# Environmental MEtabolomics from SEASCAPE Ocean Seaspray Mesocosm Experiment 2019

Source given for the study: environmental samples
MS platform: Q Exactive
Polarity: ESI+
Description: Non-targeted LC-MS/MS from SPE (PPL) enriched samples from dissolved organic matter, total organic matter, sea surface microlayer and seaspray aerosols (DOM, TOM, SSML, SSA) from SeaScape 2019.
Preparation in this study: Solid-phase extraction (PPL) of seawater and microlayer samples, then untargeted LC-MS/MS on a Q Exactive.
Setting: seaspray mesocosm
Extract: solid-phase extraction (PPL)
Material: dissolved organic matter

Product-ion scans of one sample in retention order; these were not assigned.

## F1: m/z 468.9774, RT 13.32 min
mz,intensity
145.100,2
149.022,2
169.013,25
174.067,50
175.075,15
186.016,7
219.136,2
300.971,4
324.063,3
325.067,2
326.952,6
327.047,2
341.063,3
342.071,3
468.977,100

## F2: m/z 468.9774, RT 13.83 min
mz,intensity
107.085,1
109.100,1
121.101,1
133.101,1
145.064,1
145.101,1
149.023,2
169.013,20
173.096,1
174.067,44
175.075,14
186.016,9
187.024,1
189.054,1
193.049,2
199.112,1
208.036,1
209.044,2
215.108,1
233.046,1
296.069,1
300.973,4
324.064,2
325.071,1
326.951,6
327.049,2
341.067,2
342.074,2
450.967,1
468.977,100

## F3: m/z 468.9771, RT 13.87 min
mz,intensity
145.100,1
147.080,1
149.023,2
159.116,1
161.059,1
169.013,23
174.067,47
175.075,14
186.016,8
193.048,1
233.044,2
296.066,1
300.973,4
324.062,3
325.068,1
326.951,6
327.051,2
341.064,2
342.072,2
468.978,100

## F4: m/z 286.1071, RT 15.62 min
mz,intensity
214.085,7
228.147,8
268.096,73
286.105,100

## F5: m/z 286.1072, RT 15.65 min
mz,intensity
214.087,6
258.076,7
268.097,55
286.105,100

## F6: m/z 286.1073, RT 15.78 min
mz,intensity
271.145,100

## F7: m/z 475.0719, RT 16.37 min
mz,intensity
59.049,3
81.070,1
86.963,1
95.085,1
97.026,4
109.065,2
109.100,1
111.080,1
121.064,1
121.100,1
123.080,1
133.101,2
133.978,1
135.116,2
139.073,6
155.068,6
159.116,1
159.206,1
197.114,3
213.109,12
219.139,1
221.133,1
255.156,12
266.920,1
271.151,2
291.134,4
311.182,3
313.199,100
347.160,3
375.078,1
383.069,12
413.212,1
439.093,2
475.072,18

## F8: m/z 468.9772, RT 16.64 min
mz,intensity
69.070,2
77.087,1
86.953,1
123.080,1
149.023,10
149.096,1
161.059,1
167.033,2
168.006,1
169.013,25
174.067,47
175.075,15
186.016,9
187.024,2
189.091,1
199.075,1
208.037,2
209.044,2
215.106,1
233.042,1
235.096,3
237.129,1
259.114,1
260.940,1
296.068,1
300.972,5
313.036,1
324.062,3
325.069,2
326.950,5
327.049,2
341.063,2
342.072,2
422.971,1
440.523,1
468.977,100

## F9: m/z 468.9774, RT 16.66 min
mz,intensity
123.116,1
134.035,1
135.080,1
149.023,5
161.060,1
167.034,1
169.013,25
174.067,52
175.075,15
185.008,1
186.015,9
187.024,2
200.046,1
208.037,1
209.045,2
217.085,1
233.044,1
235.097,1
296.067,1
299.963,1
300.973,4
313.069,1
324.062,3
325.070,1
326.951,6
327.049,2
341.066,2
342.073,2
468.977,100

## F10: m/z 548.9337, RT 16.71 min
mz,intensity
149.023,1
169.013,9
174.067,19
175.075,7
186.016,12
299.964,32
300.972,17
324.064,2
326.951,2
341.065,2
342.074,2
467.969,2
468.978,100

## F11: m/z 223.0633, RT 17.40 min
mz,intensity
73.046,5
91.057,29
121.100,7
135.079,7
145.100,6
149.094,8
163.074,8
163.110,11
176.985,6
177.126,8
180.092,9
181.101,13
191.000,5
192.980,10
193.100,6
195.078,8
195.116,16
203.050,16
205.157,7
207.031,61
208.086,7
208.125,16
209.010,20
210.018,6
210.990,12
217.065,32
223.063,100

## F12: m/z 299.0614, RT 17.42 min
mz,intensity
119.085,34
133.101,38
149.023,72
149.096,42
150.027,32
151.029,42
157.101,35
159.080,33
169.100,39
171.117,43
183.116,48
187.112,37
195.117,38
197.096,31
197.131,76
209.132,33
211.111,53
211.148,43
215.105,32
221.132,31
225.073,31
225.091,53
225.128,33
225.164,42
229.122,33
229.159,30
239.107,41
239.142,87
243.100,33
253.160,73
253.196,44
257.154,50
281.154,55
281.190,52
282.143,100
284.118,38

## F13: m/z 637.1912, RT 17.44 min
mz,intensity
111.043,7
112.939,5
149.023,100
167.033,7
193.049,43
235.095,14
341.065,16
427.135,9

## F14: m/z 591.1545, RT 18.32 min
mz,intensity
97.025,1
113.152,1
139.073,11
149.023,1
155.068,7
163.075,1
167.831,1
179.106,1
187.020,1
197.114,4
213.110,9
222.930,1
255.237,1
271.151,3
313.198,7
329.194,9
339.252,1
371.240,23
387.235,4
407.214,4
427.264,7
429.282,100
447.139,1
463.241,2
489.056,1
499.150,7
555.182,2
558.188,1
591.156,17

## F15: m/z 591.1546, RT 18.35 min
mz,intensity
97.025,2
133.100,1
139.073,10
149.023,1
155.068,8
172.070,2
197.115,5
213.110,11
255.154,1
259.264,1
271.152,3
313.198,5
329.194,8
371.240,23
387.235,5
407.217,5
426.389,1
427.265,7
429.282,100
463.244,3
499.153,8
555.172,1
591.155,16

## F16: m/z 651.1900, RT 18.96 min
mz,intensity
54.945,2
77.056,2
99.012,2
117.028,2
117.891,2
138.115,2
139.072,13
145.102,3
155.068,14
158.072,2
162.998,2
193.100,2
197.220,2
213.108,8
229.200,2
255.157,6
260.222,2
271.152,7
342.192,2
343.991,3
371.241,5
387.235,7
429.281,21
445.277,3
467.259,6
485.308,6
487.324,100
489.331,19
623.656,2
651.194,15

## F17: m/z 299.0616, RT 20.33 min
mz,intensity
71.918,42
73.088,36
73.098,42
74.991,41
89.888,37
106.095,40
107.085,47
147.116,40
164.986,42
169.101,44
173.096,65
197.097,42
225.091,43
225.128,58
225.163,58
239.143,78
239.176,40
243.137,55
253.158,77
281.153,58
281.190,89
284.119,66
284.153,100
287.999,67

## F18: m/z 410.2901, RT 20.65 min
mz,intensity
57.070,3
74.900,2
78.910,2
78.951,1
90.023,2
114.992,2
148.129,1
165.055,3
169.195,2
207.101,22
209.223,2
240.184,2
249.112,100
281.139,7
292.988,2
349.670,2
392.304,2
402.983,2
403.375,2

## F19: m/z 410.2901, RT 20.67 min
mz,intensity
68.964,5
70.896,5
73.916,5
119.020,5
141.174,6
165.054,7
207.101,28
238.148,6
249.112,100
268.805,6
280.996,8
396.090,6

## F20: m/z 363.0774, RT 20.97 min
mz,intensity
56.010,1
67.967,1
73.971,1
81.879,1
90.076,1
109.101,1
126.925,1
133.100,2
142.968,1
149.991,1
173.869,1
183.854,1
198.128,1
227.262,1
264.152,1
280.098,1
282.861,1
312.141,1
348.053,4
360.000,2
363.077,100

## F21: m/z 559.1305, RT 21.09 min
mz,intensity
61.073,4
105.902,3
106.082,4
160.081,4
189.163,4
249.749,4
326.748,4
335.872,4
374.902,4
377.881,4
420.912,4
480.995,4
520.945,4
559.130,100

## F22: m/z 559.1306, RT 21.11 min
mz,intensity
95.974,3
124.923,3
133.001,3
293.906,3
339.160,3
447.475,3
462.014,4
559.131,100

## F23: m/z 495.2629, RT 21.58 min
mz,intensity
75.874,6
93.957,6
106.094,7
178.891,6
225.147,6
248.010,6
297.875,5
331.250,6
448.259,6
495.259,100

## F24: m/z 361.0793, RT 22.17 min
mz,intensity
72.940,2
105.864,2
116.053,13
136.175,2
152.007,2
152.016,2
185.208,2
194.906,2
205.890,2
219.250,2
249.028,3
305.091,4
339.186,2
346.055,4
361.077,100

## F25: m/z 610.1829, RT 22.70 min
mz,intensity
58.086,4
73.047,11
91.057,91
93.036,6
114.073,18
125.875,5
149.045,20
167.056,55
179.865,5
221.084,22
225.043,12
239.095,80
267.001,6
268.979,34
281.051,11
285.009,87
286.989,13
299.061,100
303.019,54
331.995,8
344.975,24
355.069,67
359.029,9
373.079,6
416.078,5
418.994,32
450.129,6
582.267,5

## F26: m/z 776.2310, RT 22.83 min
mz,intensity
73.047,6
91.057,62
100.867,5
149.044,11
156.876,6
162.112,5
167.054,20
186.202,6
223.063,27
225.043,30
227.021,6
256.020,5
268.978,28
273.301,8
273.340,5
281.051,10
285.009,57
299.061,100
303.020,31
341.013,6
342.996,7
351.943,6
355.070,56
359.028,63
364.263,6
380.782,6
386.141,9
455.380,6
492.899,6
506.549,6
506.613,6
569.849,9

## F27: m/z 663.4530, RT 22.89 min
mz,intensity
57.070,1
307.109,2
327.078,4
363.170,1
383.140,30
439.203,79
495.265,100
551.327,6

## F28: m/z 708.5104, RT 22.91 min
mz,intensity
227.199,2
327.074,2
363.167,1
383.139,7
439.203,35
440.202,1
495.265,100
496.265,2
551.327,18
607.387,2

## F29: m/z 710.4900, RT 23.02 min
mz,intensity
66.030,6
71.885,7
91.961,7
99.967,7
127.118,7
128.912,7
137.171,7
141.108,7
144.127,7
145.965,11
185.225,8
285.309,7
317.804,8
383.141,8
423.172,21
439.204,32
440.206,25
441.212,32
479.235,76
495.266,27
496.269,84
497.275,100
503.774,10
535.296,77
552.329,16
553.336,27
591.357,67
647.422,49

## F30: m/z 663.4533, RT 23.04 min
mz,intensity
57.069,1
307.108,1
327.077,4
363.172,2
383.140,27
439.203,74
495.265,100
551.329,6

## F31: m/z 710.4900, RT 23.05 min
mz,intensity
66.006,6
74.007,6
97.005,6
97.012,10
127.118,6
152.982,6
161.184,6
185.049,7
185.841,6
213.238,7
371.313,6
417.065,9
423.169,25
439.199,22
440.205,19
441.208,11
479.235,91
482.058,7
495.267,26
496.268,45
497.248,66
519.272,7
535.297,100
552.329,6
553.318,15
591.357,84
647.425,60

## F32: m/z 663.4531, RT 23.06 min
mz,intensity
251.047,1
307.109,2
327.079,5
383.141,26
439.203,76
495.266,100
551.328,7

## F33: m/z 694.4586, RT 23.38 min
mz,intensity
83.048,4
89.019,4
163.053,5
175.111,13
251.046,6
288.906,5
307.109,31
331.109,32
363.171,70
387.171,100
425.147,10
439.200,14
443.224,5
448.688,4
453.664,4
471.885,4
481.214,29
495.263,23
532.916,4
537.276,76
593.335,11

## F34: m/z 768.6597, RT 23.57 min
mz,intensity
69.069,3
70.986,2
83.084,6
97.100,7
111.116,6
119.079,2
126.055,27
140.948,2
207.773,2
260.317,2
287.749,2
348.326,9
358.309,8
376.321,100
377.322,3
465.508,2
480.314,2
533.843,2
535.467,2
558.140,2
768.660,17

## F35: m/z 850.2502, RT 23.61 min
mz,intensity
51.941,6
73.903,6
91.057,42
110.060,6
114.037,6
135.042,7
142.127,6
162.808,6
167.055,29
217.904,6
223.062,27
225.043,38
227.022,13
247.116,6
268.978,32
281.051,13
285.008,65
286.988,14
290.058,6
299.062,100
303.020,29
314.311,6
324.986,7
341.017,7
342.997,10
344.978,12
355.070,50
359.029,87
373.081,12

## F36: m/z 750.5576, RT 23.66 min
mz,intensity
71.085,17
71.955,2
83.971,2
85.100,9
95.049,2
102.924,2
105.986,2
106.982,3
199.090,3
207.939,2
266.015,2
327.077,96
330.698,3
342.792,3
355.235,3
369.809,3
453.219,100
535.845,2
549.104,2
579.358,47
672.715,3
705.492,8
731.480,2

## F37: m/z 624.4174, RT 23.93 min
mz,intensity
52.917,5
61.048,4
71.021,5
72.030,4
85.101,11
96.924,4
97.877,5
116.895,4
124.061,5
176.866,7
185.863,5
261.890,5
265.862,8
298.695,5
327.078,100
332.391,5
453.218,43
481.580,5
579.355,6

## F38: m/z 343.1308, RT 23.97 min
mz,intensity
53.959,4
67.968,5
71.089,5
78.109,4
135.105,4
177.852,5
180.044,5
185.019,6
218.840,6
255.790,5
343.131,100

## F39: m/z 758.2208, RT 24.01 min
mz,intensity
56.002,5
66.064,6
71.049,6
73.947,6
91.057,34
114.072,8
149.044,17
151.879,6
161.159,6
167.055,51
168.876,8
221.083,14
225.043,34
230.873,7
232.772,6
239.095,34
253.107,6
280.115,6
281.047,11
285.008,7
299.061,100
337.328,6
344.973,24
359.029,53
362.711,6
378.218,10
384.759,7
525.733,6
610.942,6
619.021,6
660.779,8

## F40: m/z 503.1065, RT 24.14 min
mz,intensity
55.973,4
62.080,4
64.024,4
84.937,4
91.057,32
101.083,4
149.045,32
167.055,72
176.866,4
222.862,4
239.094,20
281.050,11
299.061,100
344.976,42
359.029,11
390.204,4
